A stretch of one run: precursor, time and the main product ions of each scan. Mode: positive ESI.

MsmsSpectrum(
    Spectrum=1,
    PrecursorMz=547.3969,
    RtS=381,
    mz=[161.136, 163.148, 205.160, 208.168, 223.129, 223.167, 236.163, 244.230, 269.223, 287.232, 335.220, 349.233, 433.327, 461.377, 479.383, 545.413, 547.398],
    int=[4, 6, 4, 8, 6, 6, 24, 16, 13, 10, 8, 12, 16, 18, 11, 100, 83]
)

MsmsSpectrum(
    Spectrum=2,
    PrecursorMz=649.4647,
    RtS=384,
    mz=[221.153, 235.167, 253.173, 263.199, 281.210, 335.218, 345.273, 356.275, 361.308, 363.252, 449.287, 455.324, 503.409, 504.406, 505.348, 646.461, 647.449, 649.464],
    int=[9, 12, 5, 15, 6, 8, 9, 6, 5, 8, 26, 14, 37, 15, 19, 8, 100, 66]
)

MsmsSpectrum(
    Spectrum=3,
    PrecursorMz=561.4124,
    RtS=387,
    mz=[236.137, 320.219, 363.250, 364.253, 365.259, 377.267, 378.274, 391.283, 392.283, 405.298, 406.301, 419.313, 420.306, 558.422, 558.491, 559.433, 559.478, 561.413],
    int=[1, 2, 12, 3, 1, 5, 2, 9, 3, 5, 1, 4, 1, 1, 1, 4, 2, 100]
)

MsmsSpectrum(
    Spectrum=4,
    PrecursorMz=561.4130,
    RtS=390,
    mz=[320.218, 363.251, 364.253, 377.267, 378.273, 391.282, 392.286, 405.296, 406.301, 419.311, 559.391, 559.435, 561.412],
    int=[1, 17, 3, 7, 1, 9, 2, 4, 1, 2, 1, 2, 100]
)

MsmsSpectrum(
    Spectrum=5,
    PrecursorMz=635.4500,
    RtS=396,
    mz=[225.185, 323.256, 324.258, 351.249, 395.241, 396.240, 503.409, 504.410, 505.410, 633.362, 633.443, 635.448],
    int=[4, 100, 19, 12, 47, 9, 79, 23, 4, 5, 26, 65]
)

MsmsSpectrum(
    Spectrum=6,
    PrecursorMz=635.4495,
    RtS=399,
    mz=[323.255, 324.259, 351.251, 395.240, 396.243, 503.406, 633.436, 635.449],
    int=[100, 18, 12, 52, 11, 9, 13, 55]
)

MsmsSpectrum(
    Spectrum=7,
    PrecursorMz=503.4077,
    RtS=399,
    mz=[156.138, 170.152, 184.170, 308.295, 309.298, 501.377, 503.410],
    int=[4, 4, 6, 100, 12, 13, 41]
)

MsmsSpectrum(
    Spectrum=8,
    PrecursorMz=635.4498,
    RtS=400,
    mz=[323.255, 324.259, 351.251, 395.241, 396.243, 503.408, 504.409, 633.439, 635.450],
    int=[100, 21, 11, 47, 12, 33, 10, 18, 56]
)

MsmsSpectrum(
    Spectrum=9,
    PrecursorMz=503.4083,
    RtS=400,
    mz=[156.138, 182.155, 184.169, 198.184, 221.151, 245.226, 263.237, 282.281, 304.258, 305.246, 308.294, 309.298, 501.375, 503.411],
    int=[6, 3, 5, 5, 3, 4, 4, 7, 4, 7, 77, 9, 10, 100]
)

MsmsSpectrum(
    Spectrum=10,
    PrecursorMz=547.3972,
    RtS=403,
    mz=[211.129, 223.128, 307.188, 335.219, 349.235, 350.239, 363.252, 364.253, 377.267, 378.268, 391.282, 392.286, 544.468, 545.404, 545.466, 547.397],
    int=[1, 1, 1, 2, 22, 4, 3, 1, 6, 1, 2, 1, 2, 6, 1, 100]
)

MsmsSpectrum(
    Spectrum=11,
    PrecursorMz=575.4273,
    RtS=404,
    mz=[221.151, 361.308, 363.252, 364.254, 377.267, 378.268, 391.282, 392.285, 405.296, 406.298, 419.314, 433.329, 434.332, 573.464, 575.428],
    int=[1, 1, 4, 1, 14, 3, 8, 2, 5, 1, 3, 1, 1, 1, 100]
)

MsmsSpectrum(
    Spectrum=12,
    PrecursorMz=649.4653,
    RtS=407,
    mz=[263.198, 323.256, 337.272, 338.276, 365.265, 409.256, 410.259, 449.288, 503.409, 504.409, 517.422, 518.427, 647.451, 649.465],
    int=[8, 13, 100, 20, 9, 51, 11, 6, 19, 5, 50, 15, 18, 83]
)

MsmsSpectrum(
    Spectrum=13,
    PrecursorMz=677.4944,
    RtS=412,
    mz=[263.198, 264.201, 281.208, 282.212, 345.276, 346.277, 353.194, 354.203, 355.266, 363.251, 363.291, 451.305, 477.320, 481.313, 543.439, 544.444, 675.480, 677.496],
    int=[8, 2, 2, 1, 5, 1, 3, 1, 1, 1, 1, 1, 2, 1, 3, 2, 9, 100]
)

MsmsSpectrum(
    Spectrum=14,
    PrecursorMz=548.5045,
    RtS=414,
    mz=[170.153, 184.170, 198.185, 212.201, 245.226, 263.235, 350.342, 351.345, 545.406, 546.406],
    int=[8, 9, 5, 6, 5, 5, 100, 32, 7, 5]
)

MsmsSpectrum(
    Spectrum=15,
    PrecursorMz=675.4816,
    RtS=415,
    mz=[263.198, 264.201, 281.208, 282.213, 345.277, 346.279, 353.194, 354.196, 363.286, 435.271, 543.439, 544.440, 675.481],
    int=[100, 17, 39, 7, 42, 12, 53, 8, 5, 4, 13, 5, 53]
)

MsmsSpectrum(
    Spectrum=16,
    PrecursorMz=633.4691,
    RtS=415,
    mz=[309.201, 335.225, 349.237, 350.238, 381.224, 395.239, 423.270, 423.308, 435.312, 465.314, 489.392, 490.398, 503.406, 504.421, 505.349, 531.442, 631.455, 633.470],
    int=[1, 1, 2, 1, 1, 1, 1, 1, 1, 2, 5, 1, 4, 1, 2, 1, 1, 100]
)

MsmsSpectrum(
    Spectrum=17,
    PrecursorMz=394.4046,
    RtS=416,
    mz=[156.136, 170.155, 184.167, 223.095, 226.214, 240.230, 254.250, 279.157, 282.271, 392.390, 394.406],
    int=[5, 2, 4, 2, 3, 2, 3, 2, 2, 11, 100]
)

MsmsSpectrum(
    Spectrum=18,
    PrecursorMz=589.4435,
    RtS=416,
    mz=[221.153, 336.223, 377.267, 391.283, 392.288, 405.299, 419.315, 433.325, 587.426, 589.442],
    int=[1, 1, 7, 10, 3, 4, 4, 5, 2, 100]
)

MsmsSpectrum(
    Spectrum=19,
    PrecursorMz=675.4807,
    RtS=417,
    mz=[155.032, 263.198, 264.204, 281.209, 345.277, 346.279, 353.196, 543.438, 544.442, 545.445, 561.448, 673.509, 675.481],
    int=[5, 34, 8, 18, 25, 7, 17, 100, 38, 6, 6, 5, 73]
)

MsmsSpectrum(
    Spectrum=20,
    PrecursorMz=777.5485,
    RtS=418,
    mz=[329.162, 579.387, 580.390, 581.393, 777.550],
    int=[2, 38, 16, 3, 100]
)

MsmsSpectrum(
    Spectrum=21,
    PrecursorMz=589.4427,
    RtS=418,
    mz=[221.150, 320.220, 361.316, 377.265, 378.272, 387.346, 391.282, 392.287, 405.297, 406.299, 419.314, 420.315, 433.329, 434.335, 587.402, 587.475, 587.529, 589.444],
    int=[1, 1, 1, 5, 1, 1, 12, 3, 4, 1, 5, 1, 3, 1, 1, 1, 1, 100]
)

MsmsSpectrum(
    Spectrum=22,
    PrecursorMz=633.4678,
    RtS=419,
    mz=[201.160, 305.246, 357.282, 381.225, 395.239, 399.326, 423.269, 439.318, 489.391, 490.392, 503.406, 504.411, 521.424, 531.436, 630.506, 631.486],
    int=[4, 8, 5, 7, 14, 7, 6, 4, 100, 25, 95, 28, 7, 14, 4, 6]
)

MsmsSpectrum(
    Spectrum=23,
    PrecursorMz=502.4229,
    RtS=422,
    mz=[167.071, 177.162, 195.099, 282.277, 283.284, 304.261, 305.261, 499.378, 502.423],
    int=[1, 1, 1, 9, 3, 12, 1, 1, 100]
)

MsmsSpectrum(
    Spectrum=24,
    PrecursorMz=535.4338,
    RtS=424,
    mz=[149.044, 167.054, 281.050, 296.295, 297.298, 299.061, 300.061, 313.321, 314.325, 324.327, 328.320, 336.325, 337.328, 338.337, 342.337, 344.975, 503.408, 535.433],
    int=[2, 2, 3, 29, 4, 6, 2, 25, 4, 2, 2, 11, 2, 2, 3, 2, 2, 100]
)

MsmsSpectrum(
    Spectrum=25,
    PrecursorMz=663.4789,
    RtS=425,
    mz=[163.149, 225.183, 251.130, 255.238, 337.272, 351.289, 423.271, 463.303, 467.318, 495.270, 517.421, 518.426, 531.439, 532.445, 551.330, 661.420, 661.468, 663.471],
    int=[6, 5, 8, 6, 13, 18, 7, 12, 5, 5, 36, 16, 35, 13, 7, 6, 43, 100]
)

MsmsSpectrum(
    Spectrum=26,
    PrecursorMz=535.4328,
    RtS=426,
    mz=[149.045, 167.056, 281.051, 296.295, 297.297, 299.062, 300.062, 313.321, 324.326, 336.327, 337.328, 338.340, 342.337, 359.025, 415.038, 503.407, 532.388, 535.434],
    int=[12, 12, 17, 54, 10, 43, 16, 43, 15, 100, 16, 11, 16, 7, 9, 8, 6, 96]
)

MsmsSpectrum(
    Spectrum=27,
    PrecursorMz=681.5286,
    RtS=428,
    mz=[163.150, 263.197, 264.200, 281.209, 282.209, 348.295, 353.195, 354.193, 417.365, 481.349, 546.462, 678.498, 679.512, 681.527],
    int=[4, 32, 16, 8, 8, 10, 10, 7, 4, 8, 6, 26, 100, 31]
)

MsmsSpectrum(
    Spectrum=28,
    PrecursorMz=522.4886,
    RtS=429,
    mz=[324.327, 325.330, 342.337, 343.341, 522.490],
    int=[100, 22, 44, 11, 7]
)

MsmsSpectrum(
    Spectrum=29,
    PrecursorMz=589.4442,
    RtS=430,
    mz=[225.184, 226.191, 253.217, 267.192, 280.189, 320.219, 321.204, 321.239, 323.258, 352.358, 353.358, 447.345, 448.348, 474.310, 586.481, 587.429, 587.475, 589.442],
    int=[6, 1, 1, 1, 1, 4, 3, 2, 3, 4, 2, 9, 2, 1, 2, 1, 2, 100]
)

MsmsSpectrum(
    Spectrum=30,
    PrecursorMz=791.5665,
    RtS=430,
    mz=[593.403, 594.404, 595.410, 791.566],
    int=[36, 10, 2, 100]
)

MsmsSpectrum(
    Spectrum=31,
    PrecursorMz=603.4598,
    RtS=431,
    mz=[178.119, 221.149, 335.216, 391.284, 392.287, 404.313, 405.298, 406.302, 408.311, 419.315, 420.312, 433.327, 434.333, 601.458, 603.461],
    int=[1, 1, 1, 6, 2, 1, 13, 5, 1, 6, 2, 5, 2, 1, 100]
)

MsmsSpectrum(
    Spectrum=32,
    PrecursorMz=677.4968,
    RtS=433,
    mz=[251.127, 263.197, 264.201, 281.208, 347.293, 351.287, 353.193, 354.195, 363.252, 447.353, 449.290, 477.323, 531.444, 545.457, 546.457, 561.413, 675.482, 677.495],
    int=[21, 100, 22, 38, 36, 19, 45, 7, 8, 6, 8, 9, 6, 38, 13, 12, 100, 87]
)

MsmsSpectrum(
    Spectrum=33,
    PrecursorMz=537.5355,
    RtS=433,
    mz=[282.278, 296.295, 297.298, 298.300, 313.322, 314.324, 324.328, 325.325, 355.367, 535.431, 537.533],
    int=[8, 100, 21, 5, 92, 21, 10, 4, 4, 20, 18]
)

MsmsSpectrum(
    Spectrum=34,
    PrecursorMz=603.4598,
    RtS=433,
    mz=[245.231, 263.235, 335.215, 391.282, 401.372, 405.296, 406.299, 419.312, 433.330, 603.462],
    int=[3, 3, 6, 5, 3, 13, 4, 5, 6, 100]
)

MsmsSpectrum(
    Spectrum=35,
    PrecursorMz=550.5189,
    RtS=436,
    mz=[350.342, 351.344, 352.358, 353.361],
    int=[83, 22, 100, 22]
)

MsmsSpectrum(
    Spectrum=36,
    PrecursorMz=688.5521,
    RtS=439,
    mz=[147.115, 149.134, 161.131, 175.146, 201.164, 215.180, 237.184, 263.196, 277.215, 303.231, 321.258, 339.269, 357.278, 367.207, 399.323, 413.342, 414.345, 415.350],
    int=[7, 7, 13, 12, 18, 14, 6, 8, 15, 6, 9, 13, 13, 6, 13, 100, 30, 6]
)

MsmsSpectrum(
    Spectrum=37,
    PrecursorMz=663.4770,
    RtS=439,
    mz=[263.196, 333.276, 423.272, 424.277, 517.426, 531.438, 532.443, 533.442, 549.449, 661.500, 663.474],
    int=[7, 5, 24, 5, 8, 100, 36, 10, 7, 21, 98]
)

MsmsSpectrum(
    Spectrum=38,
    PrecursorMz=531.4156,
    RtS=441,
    mz=[163.149, 181.157, 182.162, 219.205, 225.185, 237.217, 308.292, 310.309, 331.259, 332.293, 336.327, 529.276, 529.423],
    int=[18, 20, 5, 4, 5, 4, 24, 6, 20, 8, 5, 4, 100]
)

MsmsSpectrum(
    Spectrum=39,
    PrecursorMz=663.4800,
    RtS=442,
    mz=[263.198, 281.210, 319.259, 333.279, 334.279, 351.285, 379.286, 409.254, 423.274, 424.271, 495.268, 517.429, 531.438, 532.441, 549.449, 660.512, 661.504],
    int=[22, 12, 10, 35, 12, 25, 15, 16, 82, 28, 9, 28, 100, 60, 14, 11, 57]
)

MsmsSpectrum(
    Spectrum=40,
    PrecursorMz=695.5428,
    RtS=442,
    mz=[264.201, 278.214, 495.365, 560.471, 692.515, 693.479, 693.526, 695.544],
    int=[3, 3, 6, 3, 8, 19, 24, 100]
)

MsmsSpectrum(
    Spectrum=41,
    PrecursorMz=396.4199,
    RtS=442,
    mz=[340.358, 396.420],
    int=[24, 100]
)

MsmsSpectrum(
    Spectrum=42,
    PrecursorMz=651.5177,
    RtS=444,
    mz=[345.237, 451.343, 457.333, 649.452, 649.501, 651.517],
    int=[1, 1, 1, 4, 3, 100]
)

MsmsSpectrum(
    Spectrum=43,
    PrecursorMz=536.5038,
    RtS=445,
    mz=[324.327, 338.342, 339.346, 356.352, 357.357],
    int=[4, 100, 26, 23, 6]
)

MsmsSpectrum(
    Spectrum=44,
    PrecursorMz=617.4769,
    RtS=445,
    mz=[245.225, 263.238, 307.151, 328.318, 331.955, 363.250, 405.297, 406.297, 419.314, 420.313, 433.331, 434.327, 475.374, 477.987, 540.003, 615.454, 615.504, 617.475],
    int=[1, 1, 1, 1, 1, 4, 8, 3, 14, 4, 6, 1, 2, 1, 5, 1, 2, 100]
)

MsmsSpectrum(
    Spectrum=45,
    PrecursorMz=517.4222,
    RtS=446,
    mz=[322.309, 324.327, 475.375, 515.365, 517.422],
    int=[4, 1, 3, 1, 100]
)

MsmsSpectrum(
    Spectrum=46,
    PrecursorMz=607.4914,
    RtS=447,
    mz=[181.156, 184.168, 212.202, 604.463, 605.423, 605.512, 607.491],
    int=[1, 1, 1, 2, 13, 1, 100]
)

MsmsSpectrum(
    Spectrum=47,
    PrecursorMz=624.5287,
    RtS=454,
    mz=[147.117, 149.132, 153.125, 163.144, 170.155, 177.161, 212.198, 245.221, 263.235, 268.262, 323.284, 428.387, 429.394, 540.003, 558.016, 621.447, 622.028, 622.467],
    int=[4, 5, 4, 6, 5, 5, 4, 8, 7, 4, 4, 100, 22, 15, 4, 4, 95, 4]
)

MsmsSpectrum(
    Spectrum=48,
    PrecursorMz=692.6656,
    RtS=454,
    mz=[240.232, 241.235, 254.248, 311.306, 312.308, 492.491, 493.484, 494.478, 510.500, 511.505, 512.508, 692.668],
    int=[62, 12, 5, 100, 21, 70, 29, 6, 69, 27, 6, 20]
)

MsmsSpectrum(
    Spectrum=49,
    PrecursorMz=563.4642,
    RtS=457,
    mz=[310.309, 324.323, 336.326, 342.332, 350.342, 352.356, 353.358, 561.394, 563.464],
    int=[3, 9, 4, 5, 6, 44, 10, 43, 100]
)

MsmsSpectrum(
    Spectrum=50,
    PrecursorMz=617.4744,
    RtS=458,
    mz=[158.060, 195.095, 227.178, 338.258, 356.269, 397.311, 398.309, 447.343, 448.345, 540.015, 558.017, 617.476],
    int=[7, 4, 5, 5, 7, 4, 7, 14, 4, 5, 5, 100]
)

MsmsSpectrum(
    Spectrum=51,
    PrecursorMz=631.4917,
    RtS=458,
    mz=[221.142, 363.248, 377.266, 378.266, 419.310, 420.315, 428.387, 429.394, 433.333, 434.332, 447.346, 475.381, 631.492],
    int=[2, 2, 7, 2, 6, 3, 3, 2, 11, 4, 2, 4, 100]
)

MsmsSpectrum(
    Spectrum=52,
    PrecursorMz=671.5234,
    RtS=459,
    mz=[195.138, 361.309, 471.324, 473.360, 474.359, 475.367, 501.389, 502.397, 515.413, 669.500, 669.532, 671.522],
    int=[5, 4, 5, 19, 9, 4, 22, 9, 5, 7, 7, 100]
)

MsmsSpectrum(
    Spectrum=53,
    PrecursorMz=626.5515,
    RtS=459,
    mz=[149.133, 264.233, 428.388, 429.393, 430.393],
    int=[5, 5, 100, 32, 7]
)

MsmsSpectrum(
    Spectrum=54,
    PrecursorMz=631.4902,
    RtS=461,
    mz=[361.312, 363.251, 377.266, 419.313, 430.398, 433.326, 461.356, 475.375, 631.490],
    int=[2, 4, 4, 2, 2, 6, 2, 3, 100]
)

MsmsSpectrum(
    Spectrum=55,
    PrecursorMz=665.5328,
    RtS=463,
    mz=[383.142, 439.201, 440.205, 495.266, 496.270, 497.273, 551.328, 552.332, 553.339, 607.390, 608.396, 663.461],
    int=[7, 31, 11, 100, 43, 7, 71, 25, 8, 44, 19, 26]
)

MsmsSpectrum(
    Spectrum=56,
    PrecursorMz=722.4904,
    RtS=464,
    mz=[439.204, 440.206, 495.268, 496.270, 551.330, 552.334, 553.340, 607.393, 608.394, 609.395, 663.457, 664.458, 665.464, 685.419],
    int=[10, 7, 52, 19, 100, 24, 9, 73, 25, 11, 55, 28, 11, 6]
)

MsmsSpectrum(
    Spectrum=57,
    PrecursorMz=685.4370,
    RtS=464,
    mz=[685.435],
    int=[100]
)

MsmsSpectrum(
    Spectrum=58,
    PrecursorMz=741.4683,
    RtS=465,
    mz=[439.207, 440.197, 495.266, 496.272, 551.332, 552.334, 553.338, 607.391, 608.396, 609.409, 663.456, 664.458, 665.465],
    int=[14, 6, 100, 14, 74, 25, 6, 79, 41, 5, 50, 26, 9]
)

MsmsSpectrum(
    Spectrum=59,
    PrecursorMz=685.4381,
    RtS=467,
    mz=[405.300, 685.438],
    int=[1, 100]
)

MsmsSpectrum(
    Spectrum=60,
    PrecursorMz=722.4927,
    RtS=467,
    mz=[439.204, 495.266, 496.268, 497.272, 523.402, 551.330, 552.334, 553.333, 607.392, 608.393, 609.400, 663.454, 664.454, 665.458, 685.441],
    int=[21, 85, 26, 5, 7, 100, 35, 7, 87, 38, 9, 53, 24, 5, 20]
)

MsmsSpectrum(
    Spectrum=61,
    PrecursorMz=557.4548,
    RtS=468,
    mz=[163.149, 209.079, 338.343, 345.280, 359.293, 360.299, 360.323, 557.456],
    int=[2, 2, 6, 2, 17, 3, 4, 100]
)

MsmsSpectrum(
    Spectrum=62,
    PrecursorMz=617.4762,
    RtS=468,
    mz=[391.286, 419.317, 420.317, 421.328, 540.006, 617.475],
    int=[4, 15, 3, 3, 4, 100]
)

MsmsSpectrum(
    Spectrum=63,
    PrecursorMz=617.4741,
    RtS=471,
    mz=[391.280, 405.297, 419.313, 420.315, 421.321, 540.000, 558.011, 617.476],
    int=[3, 2, 22, 4, 2, 3, 2, 100]
)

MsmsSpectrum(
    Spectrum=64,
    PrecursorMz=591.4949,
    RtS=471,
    mz=[251.239, 323.270, 589.430, 591.497],
    int=[7, 6, 100, 63]
)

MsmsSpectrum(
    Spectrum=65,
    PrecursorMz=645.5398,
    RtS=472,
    mz=[238.208, 321.241, 322.243, 323.255, 377.269, 378.269, 391.283, 392.286, 433.329, 447.348, 448.342, 475.375, 603.461, 643.532],
    int=[21, 98, 37, 78, 37, 17, 75, 29, 72, 100, 44, 66, 30, 41]
)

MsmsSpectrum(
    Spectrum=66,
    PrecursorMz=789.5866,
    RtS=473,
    mz=[563.397, 591.425, 592.425, 789.585],
    int=[7, 36, 10, 100]
)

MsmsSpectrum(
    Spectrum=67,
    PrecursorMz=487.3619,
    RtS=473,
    mz=[487.361],
    int=[100]
)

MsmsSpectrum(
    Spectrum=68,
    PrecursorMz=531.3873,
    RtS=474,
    mz=[205.175, 289.270, 290.280, 331.319, 332.322, 529.417, 529.483, 531.385],
    int=[9, 18, 4, 38, 5, 4, 11, 100]
)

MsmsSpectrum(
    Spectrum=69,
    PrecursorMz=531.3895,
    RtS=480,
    mz=[205.176, 289.269, 331.321, 529.480, 531.389],
    int=[6, 16, 20, 4, 100]
)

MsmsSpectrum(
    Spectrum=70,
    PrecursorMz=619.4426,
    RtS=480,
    mz=[163.146, 198.186, 477.995, 540.011, 617.310, 617.480, 619.441],
    int=[7, 8, 4, 6, 4, 49, 100]
)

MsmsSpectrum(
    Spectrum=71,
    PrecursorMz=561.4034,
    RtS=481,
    mz=[226.218, 282.281, 338.341, 352.360, 353.363, 558.493, 559.387, 561.400],
    int=[5, 6, 11, 46, 10, 10, 9, 100]
)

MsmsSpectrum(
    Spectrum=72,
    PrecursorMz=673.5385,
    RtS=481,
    mz=[335.222, 363.250, 377.268, 461.359, 462.363, 473.357, 475.377, 476.378, 477.384, 489.392, 503.407, 670.559, 671.522, 673.538],
    int=[1, 1, 1, 22, 7, 3, 16, 6, 1, 1, 3, 1, 15, 100]
)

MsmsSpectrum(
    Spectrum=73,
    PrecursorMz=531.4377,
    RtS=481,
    mz=[209.078, 221.115, 331.322, 489.392, 529.478, 531.439],
    int=[2, 2, 2, 2, 4, 100]
)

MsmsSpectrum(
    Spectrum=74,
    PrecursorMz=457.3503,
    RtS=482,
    mz=[255.110, 457.350],
    int=[4, 100]
)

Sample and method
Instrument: maXis
Preparation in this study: Chemically synthesized acyl ester mixtures; LC-MS/MS on Bruker maXis HD Q-ToF, Kinetex polar C18 column, water/acetonitrile with 0.1% formic acid gradient, positive mode.
This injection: run type: standard; method: LC-MS/MS, maXis Q-ToF, positive mode; material: synthetic acyl ester mixture with fatty acid C12:1
Project: Synthetic mixtures of acyl esters
